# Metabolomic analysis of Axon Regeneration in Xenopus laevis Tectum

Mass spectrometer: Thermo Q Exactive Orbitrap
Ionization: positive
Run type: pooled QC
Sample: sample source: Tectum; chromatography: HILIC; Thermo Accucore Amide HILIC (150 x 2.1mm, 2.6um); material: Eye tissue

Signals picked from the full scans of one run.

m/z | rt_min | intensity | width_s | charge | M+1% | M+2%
483.2473 | 1.34 | 1.1e6 | 6 | - | - | -
90.9770 | 1.34 | 1.1e6 | 7 | - | - | -
368.3514 | 1.34 | 1.1e6 | 5 | - | - | -
368.4243 | 1.34 | 1.1e6 | 6 | - | - | -
366.2915 | 1.34 | 1.1e6 | 5 | - | - | -
219.0946 | 1.34 | 1.1e6 | 5 | - | - | -
571.2996 | 1.34 | 1.1e6 | 5 | - | - | -
285.2895 | 1.34 | 1.0e6 | 6 | - | - | -
271.2738 | 1.34 | 1.0e6 | 6 | - | - | -
270.3150 | 1.34 | 1.0e6 | 5 | - | - | -
449.2862 | 1.34 | 1.0e6 | 6 | - | - | -
129.1386 | 1.34 | 1.0e6 | 5 | - | - | -
338.2602 | 1.34 | 1.0e6 | 5 | - | - | -
547.3594 | 1.34 | 9.8e5 | 6 | - | - | -
503.3332 | 1.34 | 9.7e5 | 6 | 1 | 38 | -
437.2347 | 1.34 | 9.6e5 | 4 | - | - | -
415.3020 | 1.34 | 9.5e5 | 6 | - | - | -
202.1797 | 1.34 | 9.3e5 | 6 | - | - | -
380.3360 | 1.34 | 9.0e5 | 6 | - | - | -
91.0544 | 1.34 | 8.9e5 | 6 | - | - | -
572.4358 | 1.34 | 8.6e5 | 5 | - | - | -
465.2604 | 1.34 | 8.5e5 | 6 | - | - | -
231.1268 | 1.34 | 8.3e5 | 8 | - | - | -
127.1229 | 1.34 | 8.0e5 | 7 | - | - | -
581.3646 | 1.34 | 7.8e5 | 5 | - | - | -
228.2318 | 1.34 | 7.8e5 | 6 | - | - | -
786.4746 | 1.34 | 7.7e5 | 5 | - | - | -
484.1676 | 1.34 | 7.7e5 | 12 | - | - | -
204.0587 | 1.34 | 7.7e5 | 6 | - | - | -
519.3281 | 1.34 | 7.7e5 | 6 | - | - | -
752.5144 | 1.34 | 7.6e5 | 5 | - | - | -
130.1589 | 1.34 | 7.6e5 | 7 | - | - | -
437.1924 | 1.34 | 7.5e5 | 6 | - | - | -
708.5094 | 1.34 | 7.4e5 | 13 | - | - | -
272.2942 | 1.34 | 7.4e5 | 6 | - | - | -
370.3673 | 1.34 | 7.3e5 | 6 | - | - | -
114.1278 | 1.34 | 7.3e5 | 5 | - | - | -
302.2837 | 1.34 | 7.3e5 | 6 | - | - | -
702.4985 | 1.34 | 7.1e5 | 5 | - | - | -
625.3905 | 1.34 | 7.0e5 | 5 | - | - | -
445.3126 | 1.34 | 7.0e5 | 3 | - | - | -
342.1011 | 1.34 | 6.7e5 | 6 | - | - | -
258.2786 | 1.34 | 6.6e5 | 5 | - | - | -
444.3074 | 1.34 | 6.5e5 | 6 | - | - | -
615.3258 | 1.34 | 6.5e5 | 5 | - | - | -
314.2165 | 1.34 | 6.5e5 | 7 | - | - | -
158.1537 | 1.34 | 6.4e5 | 6 | - | - | -
531.3856 | 1.34 | 6.4e5 | 5 | - | - | -
312.3618 | 1.34 | 6.3e5 | 6 | - | - | -
527.4336 | 1.34 | 6.1e5 | 5 | - | - | -
82.0530 | 1.34 | 5.8e5 | 7 | - | - | -
173.0782 | 1.34 | 5.8e5 | 5 | - | - | -
469.3918 | 1.34 | 5.7e5 | 3 | - | - | -
524.3148 | 1.34 | 5.7e5 | 5 | - | - | -
71.0821 | 1.34 | 5.7e5 | 5 | - | - | -
308.2425 | 1.34 | 5.6e5 | 10 | - | - | -
213.1382 | 1.34 | 5.6e5 | 10 | - | - | -
243.1551 | 1.34 | 5.6e5 | 9 | - | - | -
659.3519 | 1.34 | 5.4e5 | 12 | - | - | -
182.1900 | 1.34 | 5.3e5 | 6 | - | - | -
276.2682 | 1.34 | 5.3e5 | 16 | - | - | -
371.0914 | 1.34 | 5.2e5 | 3 | - | - | -
196.2057 | 1.34 | 5.1e5 | 5 | - | - | -
472.3623 | 1.34 | 5.0e5 | 7 | - | - | -
452.3209 | 1.34 | 4.9e5 | 6 | - | - | -
460.3106 | 1.34 | 4.9e5 | 5 | - | - | -
329.2355 | 1.34 | 4.8e5 | 6 | - | - | -
674.5029 | 1.34 | 4.8e5 | 5 | - | - | -
416.2846 | 1.34 | 4.8e5 | 5 | - | - | -
700.4191 | 1.34 | 4.6e5 | 3 | - | - | -
796.5396 | 1.34 | 4.6e5 | 5 | - | - | -
148.0965 | 1.34 | 4.4e5 | 3 | - | - | -
517.3698 | 1.34 | 4.4e5 | 3 | - | - | -
660.4883 | 1.34 | 4.4e5 | 3 | - | - | -
325.1538 | 1.34 | 4.2e5 | 8 | - | - | -
496.4196 | 1.34 | 4.2e5 | 6 | - | - | -
464.3457 | 1.34 | 4.0e5 | 10 | - | - | -
206.0762 | 1.34 | 3.9e5 | 12 | - | - | -
587.4540 | 1.34 | 3.9e5 | 3 | - | - | -
527.3104 | 1.34 | 3.9e5 | 4 | - | - | -
455.3761 | 1.34 | 3.8e5 | 5 | - | - | -
402.2689 | 1.34 | 3.7e5 | 6 | - | - | -
230.2474 | 1.34 | 3.6e5 | 8 | - | - | -
703.5376 | 1.34 | 3.6e5 | 5 | - | - | -
510.4353 | 1.34 | 3.5e5 | 6 | - | - | -
252.1435 | 1.34 | 3.5e5 | 9 | - | - | -
722.5039 | 1.34 | 3.2e5 | 5 | - | - | -
88.1124 | 1.41 | 6.9e5 | 4 | - | - | -
334.2861 | 1.41 | 2.7e5 | 9 | - | - | -
87.7040 | 1.41 | 2.3e5 | 4 | - | - | -
250.2004 | 1.41 | 2.2e5 | 6 | - | - | -
474.2673 | 1.41 | 2.1e5 | 13 | - | - | -
787.4765 | 1.41 | 1.5e5 | 18 | - | - | -
87.7046 | 1.44 | 1.8e5 | 5 | - | - | -
296.2423 | 1.44 | 1.5e5 | 8 | - | - | -
449.2860 | 1.48 | 1.5e6 | 7 | - | - | -
454.3725 | 1.48 | 1.5e6 | 4 | - | - | -
242.2835 | 1.48 | 1.5e6 | 4 | - | - | -
468.3882 | 1.48 | 1.5e6 | 4 | - | - | -
270.2784 | 1.48 | 1.5e6 | 4 | - | - | -
